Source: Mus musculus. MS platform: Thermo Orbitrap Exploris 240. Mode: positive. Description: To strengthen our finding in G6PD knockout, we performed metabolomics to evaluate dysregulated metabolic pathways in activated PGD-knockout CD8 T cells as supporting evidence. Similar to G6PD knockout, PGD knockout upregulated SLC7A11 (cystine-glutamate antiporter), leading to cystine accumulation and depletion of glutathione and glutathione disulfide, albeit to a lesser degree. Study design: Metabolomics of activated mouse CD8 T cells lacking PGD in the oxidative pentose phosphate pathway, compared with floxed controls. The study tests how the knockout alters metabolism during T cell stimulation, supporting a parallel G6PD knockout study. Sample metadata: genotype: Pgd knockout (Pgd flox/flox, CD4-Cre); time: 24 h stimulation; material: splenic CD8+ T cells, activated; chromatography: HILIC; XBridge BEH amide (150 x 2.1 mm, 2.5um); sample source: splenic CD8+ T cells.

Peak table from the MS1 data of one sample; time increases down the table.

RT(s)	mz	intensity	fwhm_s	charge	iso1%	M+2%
804	142.939	8.5e4	9	-	-	-
804	378.059	8.0e4	7	-	-	-
804	386.120	7.6e4	6	-	-	-
804	184.073	7.2e4	6	-	-	-
804	171.087	7.0e4	7	-	-	-
804	252.144	6.3e4	8	-	-	-
804	196.154	6.2e4	51	-	-	-
804	404.130	5.5e4	5	-	-	-
804	250.941	5.4e4	17	-	-	-
804	275.975	4.8e4	11	-	-	-
804	194.117	4.5e4	54	-	-	-
804	191.164	4.4e4	63	-	-	-
804	231.097	4.3e4	8	-	-	-
804	262.887	4.2e4	4	-	-	-
804	284.107	4.1e4	6	-	-	-
804	186.160	3.9e4	35	-	-	-
804	161.038	3.8e4	12	-	-	-
804	414.065	3.6e4	8	-	-	-
804	310.113	3.6e4	5	-	-	-
804	304.248	3.5e4	9	-	-	-
804	322.847	3.2e4	18	-	-	-
804	147.983	3.0e4	11	-	-	-
805	240.180	3.3e5	31	1	9	-
805	212.043	2.0e5	6	-	-	-
805	224.131	1.5e5	19	-	-	-
805	200.023	1.3e5	51	-	-	-
805	189.123	1.2e5	7	-	-	-
805	316.163	1.2e5	6	-	-	-
805	227.658	1.2e5	10	-	-	-
805	177.112	1.1e5	63	-	-	-
805	142.035	7.6e4	23	-	-	-
805	360.150	6.9e4	10	-	-	-
805	182.084	5.9e4	8	-	-	-
805	238.147	5.0e4	22	-	-	-
805	400.041	4.4e4	4	-	-	-
805	256.939	4.1e4	41	-	-	-
805	328.233	3.9e4	26	-	-	-
805	455.090	3.8e4	7	-	-	-
805	164.007	3.7e4	23	-	-	-
805	325.113	3.4e4	8	-	-	-
